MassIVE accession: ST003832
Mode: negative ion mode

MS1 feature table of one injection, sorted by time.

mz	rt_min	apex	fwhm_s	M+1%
337.042	11.93	1.4e5	14	-
247.008	11.93	1.2e5	15	5
138.020	11.93	9.7e4	376	-
819.172	11.93	6.5e4	9	-
112.999	11.93	6.3e4	124	-
171.103	11.93	6.0e4	260	-
129.092	11.93	4.7e4	258	-
304.997	11.95	5.0e5	11	-
233.011	11.95	1.2e5	15	-
304.000	11.95	1.1e5	12	-
306.068	11.95	9.2e4	11	-
312.008	11.95	3.0e5	23	-
338.967	11.95	1.9e5	12	13
393.049	11.95	1.4e5	25	15
322.972	11.95	6.5e4	11	-
842.160	11.95	6.1e4	14	-
157.051	11.95	6.0e4	209	-
166.976	11.95	5.2e4	15	-
135.045	11.95	5.1e4	147	-
318.981	11.95	5.0e4	12	-
225.538	11.95	4.5e4	11	-
611.190	11.95	4.3e4	11	-
101.061	11.95	4.3e4	227	-
731.103	11.95	4.2e4	17	-
263.005	11.95	4.1e4	6	-
307.012	11.98	3.3e5	12	11
667.068	11.98	1.3e5	15	28
306.016	11.98	1.0e5	12	-
452.083	11.98	1.0e5	13	-
306.571	11.98	8.1e4	10	-
616.154	11.98	7.7e4	13	-
88.985	11.98	7.5e4	17	-
306.000	11.98	4.7e4	9	-
135.073	11.98	4.6e4	9	-
323.007	11.98	4.4e4	13	-
633.131	12.00	3.3e5	15	26
588.077	12.00	2.4e5	15	21
318.993	12.00	8.8e4	14	-
148.955	12.00	3.4e5	11	-
298.918	12.00	3.0e5	10	10
308.073	12.00	2.8e5	14	24
273.006	12.00	1.6e5	12	-
88.966	12.00	1.2e5	8	-
89.010	12.00	1.1e5	15	-
380.053	12.00	7.2e4	23	-
340.983	12.00	7.0e4	7	-
639.139	12.02	8.0e4	12	-
321.008	12.02	5.8e4	14	-
246.062	12.02	5.7e4	12	-
222.937	12.02	4.3e4	12	-
209.976	12.03	2.0e5	14	-
88.991	12.03	1.4e5	14	-
132.995	12.03	8.9e4	12	-
269.015	12.03	8.3e4	25	-
221.939	12.03	5.6e4	9	-
649.103	12.03	4.5e4	12	-
635.129	12.03	4.3e4	14	-
617.956	12.03	4.3e4	14	-
200.966	12.06	2.1e5	14	-
110.970	12.06	1.9e5	14	-
186.965	12.06	1.1e5	11	-
128.968	12.06	1.1e5	15	-
290.948	12.06	1.1e5	11	12
276.073	12.06	6.0e4	11	-
220.179	12.06	5.0e4	12	-
137.025	12.06	4.9e4	108	-
221.944	12.06	4.7e4	13	-
211.972	12.06	4.2e4	14	-
287.954	12.08	1.9e5	14	-
278.016	12.08	6.1e4	13	-
270.939	12.08	2.4e5	15	-
366.928	12.08	1.6e5	12	13
289.950	12.08	9.0e4	11	16
175.017	12.08	7.3e4	15	-
269.943	12.08	6.9e4	14	-
348.917	12.08	6.1e4	12	26
312.943	12.08	5.5e4	10	-
340.974	12.08	4.5e4	14	-
175.086	12.08	4.3e4	32	-
201.052	12.08	4.3e4	15	-
462.083	12.10	1.3e5	21	-
112.988	12.11	4.2e5	92	-
87.009	12.11	3.8e5	9	-
71.014	12.11	2.8e5	28	-
204.999	12.11	2.4e5	32	-
281.016	12.11	2.0e5	28	12
91.022	12.11	1.9e5	408	-
80.965	12.11	9.8e4	428	-
78.959	12.11	7.7e4	6	-
359.074	12.11	7.7e4	14	18
154.015	12.11	5.6e4	185	-
616.910	12.11	5.0e4	14	-
152.036	12.11	5.0e4	392	-
263.005	12.11	4.7e4	6	-
203.020	12.11	4.6e4	18	-
278.999	12.11	4.3e4	33	-
594.928	12.13	1.6e5	11	32
261.073	12.13	1.1e5	14	21
247.058	12.13	9.7e4	13	-
389.986	12.13	7.7e4	33	-
88.992	12.13	7.1e4	15	-
115.040	12.13	5.1e4	243	-
390.982	12.15	2.7e5	42	-
402.996	12.16	1.8e5	17	-
111.020	12.16	8.7e4	92	-
296.027	12.16	4.8e4	30	-
145.015	12.18	4.4e5	8	-
251.962	12.18	4.3e5	18	22
78.959	12.18	9.0e4	20	-
709.121	12.18	7.3e4	26	-
175.018	12.18	6.6e4	11	-
275.093	12.18	5.3e4	11	-
392.905	12.18	4.9e4	17	-
208.938	12.18	4.4e4	15	-
442.018	12.20	4.4e5	17	12
339.056	12.20	4.0e5	14	-
408.048	12.20	1.3e5	14	-
409.044	12.21	5.4e5	17	13
506.929	12.21	1.1e5	17	17
252.961	12.21	5.5e4	16	-
304.983	12.23	2.3e5	9	-
505.933	12.24	1.9e5	17	-
217.036	12.24	1.5e5	18	-
390.037	12.24	1.4e5	17	-
194.928	12.24	8.7e4	11	-
138.971	12.24	7.9e4	15	-
602.912	12.24	6.4e4	12	-
272.993	12.24	4.6e4	11	-
562.986	12.24	4.6e4	19	-
493.947	12.26	5.2e4	11	-
216.910	12.26	5.6e4	12	-
272.042	12.28	5.4e4	15	-
174.041	12.29	1.7e5	15	-
293.052	12.29	1.7e5	21	-
118.942	12.29	1.1e5	17	-
388.967	12.29	5.4e4	37	-
246.026	12.29	4.6e4	8	-
171.067	12.29	4.2e4	220	-
290.968	12.31	1.8e5	14	4
526.912	12.31	6.0e4	19	33
365.037	12.34	3.6e5	17	12
191.010	12.34	6.5e4	9	-
304.068	12.36	4.8e4	28	-
351.058	12.39	1.3e5	20	13
360.972	12.39	9.8e4	19	-
293.998	12.39	5.2e4	12	-
212.990	12.39	4.1e4	19	-
294.994	12.41	1.6e5	14	-
372.972	12.41	1.3e5	15	14
262.057	12.42	6.5e4	12	-
191.013	12.42	6.1e4	12	-
259.010	12.42	5.7e4	17	-
157.087	12.42	5.4e4	306	-
194.030	12.42	4.4e4	12	-
604.072	12.47	2.1e5	14	24
277.021	12.47	6.6e4	14	-
402.012	12.47	4.9e4	19	-
504.947	12.49	6.9e4	14	-
251.971	12.49	6.4e4	19	-
252.469	12.49	4.1e4	12	-
251.470	12.52	3.2e5	20	-
503.946	12.52	2.0e5	19	-
175.086	12.52	5.2e4	15	-
525.927	12.52	4.9e4	14	-
205.036	12.52	4.6e4	23	-
145.015	12.54	6.0e5	19	-
367.053	12.54	2.3e5	25	-
369.001	12.54	1.4e5	19	-
354.062	12.54	7.2e4	13	-
453.089	12.54	5.3e4	18	-
93.035	12.54	5.1e4	322	-
205.160	12.54	4.7e4	125	-
361.062	12.56	1.0e5	22	17
385.064	12.57	1.3e5	28	17
212.021	12.57	9.7e4	124	-
321.047	12.57	6.3e4	39	-
174.963	12.57	6.3e4	9	-
333.047	12.59	2.7e5	25	-
337.042	12.60	1.4e5	15	-
305.052	12.60	8.7e4	46	-
277.057	12.60	4.3e4	25	-
187.045	12.60	4.2e4	19	-
177.029	12.62	1.7e5	28	-
402.047	12.62	1.2e5	13	19
186.041	12.65	4.7e5	23	-
87.009	12.65	4.5e5	167	-
363.039	12.65	2.2e5	14	-
380.053	12.65	1.7e5	13	-
287.072	12.65	1.6e5	13	-
402.057	12.65	1.5e5	14	-
243.063	12.65	1.2e5	12	12
261.073	12.65	1.0e5	14	-
424.040	12.65	5.8e4	17	-
362.043	12.65	5.7e4	13	-
495.027	12.65	5.4e4	12	25
358.043	12.65	5.2e4	20	-
334.051	12.65	4.7e4	14	-
143.035	12.65	4.7e4	102	-
609.169	12.67	4.1e5	10	-
268.992	12.67	6.9e4	21	-
